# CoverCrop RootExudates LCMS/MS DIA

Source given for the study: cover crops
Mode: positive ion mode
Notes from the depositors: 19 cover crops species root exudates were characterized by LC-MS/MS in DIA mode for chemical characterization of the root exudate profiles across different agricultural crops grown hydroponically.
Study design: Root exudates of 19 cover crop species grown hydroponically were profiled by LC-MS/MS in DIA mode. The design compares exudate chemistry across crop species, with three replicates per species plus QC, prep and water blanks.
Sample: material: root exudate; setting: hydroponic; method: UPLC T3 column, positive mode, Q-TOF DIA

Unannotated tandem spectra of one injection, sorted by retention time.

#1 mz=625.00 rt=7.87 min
Peak & mz & Intensity \\
1 & 77.039 & 11 \\
2 & 91.054 & 14 \\
3 & 105.034 & 10 \\
4 & 115.054 & 15 \\
5 & 128.062 & 16 \\
6 & 129.069 & 15 \\
7 & 149.024 & 15 \\
8 & 153.070 & 14 \\
9 & 155.085 & 23 \\
10 & 159.044 & 17 \\
11 & 207.066 & 29 \\
12 & 229.048 & 19 \\
13 & 256.207 & 11 \\
14 & 265.108 & 10 \\
15 & 266.190 & 14 \\
16 & 268.206 & 23 \\
17 & 282.221 & 11 \\
18 & 284.237 & 19 \\
19 & 286.253 & 12 \\
20 & 288.269 & 13 \\
21 & 298.253 & 16 \\
22 & 300.269 & 43 \\
23 & 302.284 & 16 \\
24 & 312.269 & 37 \\
25 & 314.284 & 41 \\
26 & 323.147 & 27 \\
27 & 329.136 & 88 \\
28 & 330.140 & 14 \\
29 & 399.199 & 10 \\
30 & 409.184 & 16 \\
31 & 412.174 & 12 \\
32 & 413.124 & 19 \\
33 & 563.376 & 38 \\
34 & 569.190 & 16 \\
35 & 609.158 & 100 \\
36 & 610.161 & 29 \\

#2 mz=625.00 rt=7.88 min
Peak & mz & Intensity \\
1 & 77.039 & 10 \\
2 & 91.054 & 11 \\
3 & 115.055 & 11 \\
4 & 119.086 & 9 \\
5 & 128.062 & 11 \\
6 & 129.068 & 9 \\
7 & 149.024 & 14 \\
8 & 153.070 & 8 \\
9 & 155.086 & 15 \\
10 & 159.044 & 10 \\
11 & 201.048 & 8 \\
12 & 207.066 & 25 \\
13 & 229.047 & 20 \\
14 & 266.190 & 11 \\
15 & 268.206 & 19 \\
16 & 282.222 & 10 \\
17 & 284.238 & 15 \\
18 & 286.253 & 11 \\
19 & 288.269 & 11 \\
20 & 298.254 & 14 \\
21 & 300.270 & 37 \\
22 & 302.285 & 11 \\
23 & 312.269 & 29 \\
24 & 314.284 & 36 \\
25 & 323.147 & 31 \\
26 & 329.136 & 56 \\
27 & 399.200 & 11 \\
28 & 409.184 & 35 \\
29 & 412.173 & 9 \\
30 & 413.123 & 18 \\
31 & 533.366 & 12 \\
32 & 563.376 & 41 \\
33 & 564.380 & 11 \\
34 & 569.191 & 13 \\
35 & 609.158 & 100 \\
36 & 610.161 & 29 \\

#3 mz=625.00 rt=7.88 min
Peak & mz & Intensity \\
1 & 91.055 & 9 \\
2 & 115.054 & 8 \\
3 & 119.085 & 10 \\
4 & 128.062 & 7 \\
5 & 149.023 & 12 \\
6 & 155.086 & 7 \\
7 & 201.164 & 11 \\
8 & 203.107 & 7 \\
9 & 207.065 & 23 \\
10 & 229.048 & 21 \\
11 & 266.190 & 9 \\
12 & 268.206 & 15 \\
13 & 282.221 & 8 \\
14 & 284.237 & 9 \\
15 & 286.253 & 8 \\
16 & 288.269 & 8 \\
17 & 298.254 & 11 \\
18 & 300.270 & 28 \\
19 & 302.284 & 8 \\
20 & 312.269 & 22 \\
21 & 314.284 & 31 \\
22 & 318.300 & 11 \\
23 & 323.147 & 25 \\
24 & 329.136 & 25 \\
25 & 399.200 & 9 \\
26 & 409.183 & 62 \\
27 & 410.188 & 13 \\
28 & 413.123 & 16 \\
29 & 435.325 & 13 \\
30 & 453.335 & 10 \\
31 & 533.366 & 10 \\
32 & 563.376 & 40 \\
33 & 564.380 & 10 \\
34 & 569.194 & 13 \\
35 & 609.158 & 100 \\
36 & 610.162 & 29 \\

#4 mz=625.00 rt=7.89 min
Peak & mz & Intensity \\
1 & 91.054 & 8 \\
2 & 119.086 & 10 \\
3 & 149.024 & 13 \\
4 & 201.164 & 12 \\
5 & 203.107 & 10 \\
6 & 203.180 & 8 \\
7 & 207.066 & 24 \\
8 & 229.047 & 21 \\
9 & 236.143 & 8 \\
10 & 266.191 & 7 \\
11 & 268.207 & 13 \\
12 & 282.222 & 7 \\
13 & 284.237 & 7 \\
14 & 288.270 & 7 \\
15 & 298.253 & 9 \\
16 & 300.270 & 24 \\
17 & 312.269 & 19 \\
18 & 314.284 & 26 \\
19 & 318.300 & 13 \\
20 & 323.147 & 19 \\
21 & 329.136 & 12 \\
22 & 399.199 & 7 \\
23 & 401.173 & 8 \\
24 & 409.183 & 100 \\
25 & 410.187 & 19 \\
26 & 413.124 & 15 \\
27 & 435.325 & 14 \\
28 & 453.336 & 12 \\
29 & 476.168 & 10 \\
30 & 533.366 & 8 \\
31 & 553.349 & 8 \\
32 & 563.376 & 44 \\
33 & 564.379 & 12 \\
34 & 569.196 & 13 \\
35 & 609.158 & 99 \\
36 & 610.162 & 29 \\

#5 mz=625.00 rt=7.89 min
Peak & mz & Intensity \\
1 & 91.054 & 5 \\
2 & 119.086 & 9 \\
3 & 133.100 & 5 \\
4 & 145.101 & 5 \\
5 & 147.117 & 5 \\
6 & 149.024 & 9 \\
7 & 175.112 & 5 \\
8 & 175.148 & 5 \\
9 & 201.164 & 8 \\
10 & 203.106 & 10 \\
11 & 203.179 & 5 \\
12 & 207.065 & 17 \\
13 & 229.047 & 16 \\
14 & 236.143 & 7 \\
15 & 263.128 & 5 \\
16 & 268.206 & 8 \\
17 & 284.238 & 5 \\
18 & 298.253 & 6 \\
19 & 300.270 & 17 \\
20 & 312.269 & 12 \\
21 & 314.284 & 16 \\
22 & 318.301 & 8 \\
23 & 323.147 & 10 \\
24 & 401.174 & 9 \\
25 & 409.183 & 100 \\
26 & 410.186 & 19 \\
27 & 413.124 & 10 \\
28 & 435.325 & 10 \\
29 & 453.336 & 8 \\
30 & 476.167 & 8 \\
31 & 553.348 & 6 \\
32 & 563.376 & 35 \\
33 & 564.379 & 9 \\
34 & 569.197 & 8 \\
35 & 609.158 & 70 \\
36 & 610.162 & 21 \\

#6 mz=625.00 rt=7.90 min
Peak & mz & Intensity \\
1 & 91.054 & 4 \\
2 & 105.070 & 4 \\
3 & 119.086 & 6 \\
4 & 133.100 & 4 \\
5 & 147.117 & 4 \\
6 & 149.023 & 7 \\
7 & 175.112 & 4 \\
8 & 201.164 & 5 \\
9 & 203.106 & 9 \\
10 & 207.066 & 14 \\
11 & 229.048 & 12 \\
12 & 236.144 & 8 \\
13 & 263.128 & 5 \\
14 & 268.206 & 6 \\
15 & 282.222 & 4 \\
16 & 284.237 & 4 \\
17 & 298.254 & 5 \\
18 & 300.270 & 13 \\
19 & 312.268 & 9 \\
20 & 314.284 & 12 \\
21 & 318.300 & 4 \\
22 & 323.147 & 5 \\
23 & 381.224 & 4 \\
24 & 401.173 & 7 \\
25 & 409.183 & 100 \\
26 & 410.186 & 20 \\
27 & 413.123 & 8 \\
28 & 435.325 & 7 \\
29 & 453.336 & 6 \\
30 & 476.169 & 7 \\
31 & 553.348 & 4 \\
32 & 563.376 & 34 \\
33 & 564.380 & 10 \\
34 & 569.197 & 7 \\
35 & 609.158 & 54 \\
36 & 610.162 & 16 \\

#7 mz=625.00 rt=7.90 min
Peak & mz & Intensity \\
1 & 91.054 & 3 \\
2 & 119.086 & 5 \\
3 & 147.117 & 4 \\
4 & 149.024 & 7 \\
5 & 175.112 & 4 \\
6 & 201.164 & 3 \\
7 & 203.106 & 9 \\
8 & 207.066 & 13 \\
9 & 221.121 & 4 \\
10 & 229.047 & 11 \\
11 & 235.134 & 4 \\
12 & 236.143 & 10 \\
13 & 263.128 & 6 \\
14 & 268.207 & 6 \\
15 & 270.222 & 4 \\
16 & 282.222 & 4 \\
17 & 284.236 & 4 \\
18 & 286.253 & 3 \\
19 & 288.269 & 4 \\
20 & 298.253 & 5 \\
21 & 300.269 & 13 \\
22 & 312.268 & 8 \\
23 & 314.285 & 10 \\
24 & 381.224 & 4 \\
25 & 401.172 & 7 \\
26 & 409.183 & 100 \\
27 & 410.186 & 20 \\
28 & 413.123 & 7 \\
29 & 435.325 & 4 \\
30 & 476.168 & 5 \\
31 & 489.300 & 4 \\
32 & 563.376 & 41 \\
33 & 564.379 & 10 \\
34 & 569.199 & 7 \\
35 & 609.157 & 47 \\
36 & 610.161 & 14 \\

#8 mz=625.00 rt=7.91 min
Peak & mz & Intensity \\
1 & 91.055 & 4 \\
2 & 119.086 & 5 \\
3 & 149.024 & 9 \\
4 & 175.112 & 4 \\
5 & 201.048 & 5 \\
6 & 203.107 & 10 \\
7 & 207.065 & 15 \\
8 & 221.120 & 5 \\
9 & 229.048 & 11 \\
10 & 236.143 & 12 \\
11 & 263.128 & 5 \\
12 & 268.206 & 7 \\
13 & 270.222 & 5 \\
14 & 279.095 & 4 \\
15 & 282.223 & 5 \\
16 & 284.237 & 5 \\
17 & 286.254 & 5 \\
18 & 288.269 & 4 \\
19 & 294.222 & 4 \\
20 & 298.253 & 5 \\
21 & 300.269 & 15 \\
22 & 302.284 & 4 \\
23 & 312.269 & 9 \\
24 & 314.284 & 11 \\
25 & 381.225 & 5 \\
26 & 401.173 & 6 \\
27 & 409.183 & 100 \\
28 & 410.186 & 20 \\
29 & 413.123 & 8 \\
30 & 476.169 & 5 \\
31 & 489.303 & 7 \\
32 & 563.376 & 55 \\
33 & 564.380 & 15 \\
34 & 569.200 & 9 \\
35 & 609.158 & 49 \\
36 & 610.161 & 14 \\

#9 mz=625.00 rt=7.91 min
Peak & mz & Intensity \\
1 & 91.055 & 5 \\
2 & 119.086 & 5 \\
3 & 149.024 & 12 \\
4 & 201.047 & 7 \\
5 & 203.107 & 10 \\
6 & 207.066 & 22 \\
7 & 221.121 & 7 \\
8 & 229.047 & 14 \\
9 & 236.144 & 16 \\
10 & 263.129 & 6 \\
11 & 265.107 & 5 \\
12 & 268.207 & 8 \\
13 & 270.223 & 7 \\
14 & 279.094 & 7 \\
15 & 280.207 & 5 \\
16 & 282.222 & 6 \\
17 & 284.237 & 8 \\
18 & 286.253 & 5 \\
19 & 288.269 & 5 \\
20 & 298.254 & 7 \\
21 & 300.269 & 19 \\
22 & 302.285 & 5 \\
23 & 312.269 & 11 \\
24 & 314.285 & 15 \\
25 & 381.224 & 5 \\
26 & 409.184 & 100 \\
27 & 410.187 & 20 \\
28 & 413.124 & 9 \\
29 & 476.169 & 7 \\
30 & 489.305 & 11 \\
31 & 515.132 & 6 \\
32 & 563.377 & 86 \\
33 & 564.380 & 23 \\
34 & 569.199 & 12 \\
35 & 609.158 & 58 \\
36 & 610.162 & 17 \\

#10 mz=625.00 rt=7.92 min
Peak & mz & Intensity \\
1 & 91.055 & 5 \\
2 & 149.023 & 14 \\
3 & 201.047 & 6 \\
4 & 203.107 & 7 \\
5 & 207.066 & 21 \\
6 & 221.120 & 5 \\
7 & 229.047 & 14 \\
8 & 236.144 & 14 \\
9 & 265.108 & 5 \\
10 & 268.206 & 7 \\
11 & 270.222 & 8 \\
12 & 279.094 & 5 \\
13 & 280.206 & 5 \\
14 & 282.222 & 7 \\
15 & 284.238 & 8 \\
16 & 286.253 & 5 \\
17 & 288.270 & 6 \\
18 & 298.254 & 8 \\
19 & 300.269 & 19 \\
20 & 302.285 & 6 \\
21 & 312.269 & 11 \\
22 & 314.284 & 15 \\
23 & 355.081 & 5 \\
24 & 383.186 & 5 \\
25 & 409.184 & 74 \\
26 & 410.187 & 14 \\
27 & 413.124 & 8 \\
28 & 476.169 & 9 \\
29 & 489.303 & 14 \\
30 & 515.131 & 8 \\
31 & 563.376 & 100 \\
32 & 564.380 & 28 \\
33 & 565.383 & 5 \\
34 & 569.199 & 11 \\
35 & 609.158 & 54 \\
36 & 610.162 & 15 \\

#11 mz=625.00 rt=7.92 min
Peak & mz & Intensity \\
1 & 91.055 & 4 \\
2 & 149.024 & 12 \\
3 & 201.047 & 5 \\
4 & 203.107 & 6 \\
5 & 207.066 & 17 \\
6 & 229.047 & 10 \\
7 & 236.144 & 9 \\
8 & 256.206 & 4 \\
9 & 263.129 & 4 \\
10 & 265.108 & 4 \\
11 & 268.207 & 6 \\
12 & 270.222 & 5 \\
13 & 279.094 & 4 \\
14 & 280.207 & 5 \\
15 & 282.223 & 5 \\
16 & 284.237 & 6 \\
17 & 286.253 & 4 \\
18 & 288.269 & 5 \\
19 & 298.253 & 5 \\
20 & 300.269 & 16 \\
21 & 302.284 & 5 \\
22 & 312.269 & 9 \\
23 & 314.285 & 13 \\
24 & 355.082 & 5 \\
25 & 409.184 & 60 \\
26 & 410.187 & 11 \\
27 & 413.124 & 7 \\
28 & 476.168 & 9 \\
29 & 489.304 & 14 \\
30 & 515.131 & 7 \\
31 & 563.377 & 100 \\
32 & 564.380 & 26 \\
33 & 565.382 & 5 \\
34 & 569.200 & 8 \\
35 & 609.159 & 40 \\
36 & 610.162 & 11 \\

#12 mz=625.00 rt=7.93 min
Peak & mz & Intensity \\
1 & 91.055 & 4 \\
2 & 119.086 & 4 \\
3 & 149.023 & 10 \\
4 & 175.113 & 4 \\
5 & 201.047 & 5 \\
6 & 203.107 & 8 \\
7 & 207.065 & 15 \\
8 & 229.047 & 8 \\
9 & 236.143 & 7 \\
10 & 242.155 & 4 \\
11 & 263.128 & 4 \\
12 & 268.206 & 6 \\
13 & 270.222 & 5 \\
14 & 279.094 & 4 \\
15 & 280.207 & 4 \\
16 & 282.223 & 5 \\
17 & 284.238 & 6 \\
18 & 286.253 & 4 \\
19 & 298.253 & 6 \\
20 & 300.268 & 14 \\
21 & 302.284 & 5 \\
22 & 312.269 & 9 \\
23 & 314.284 & 12 \\
24 & 355.082 & 4 \\
25 & 409.183 & 75 \\
26 & 410.187 & 15 \\
27 & 413.125 & 5 \\
28 & 476.169 & 8 \\
29 & 489.303 & 15 \\
30 & 515.133 & 6 \\
31 & 563.376 & 100 \\
32 & 564.379 & 27 \\
33 & 565.382 & 6 \\
34 & 569.199 & 6 \\
35 & 609.158 & 32 \\
36 & 610.162 & 8 \\
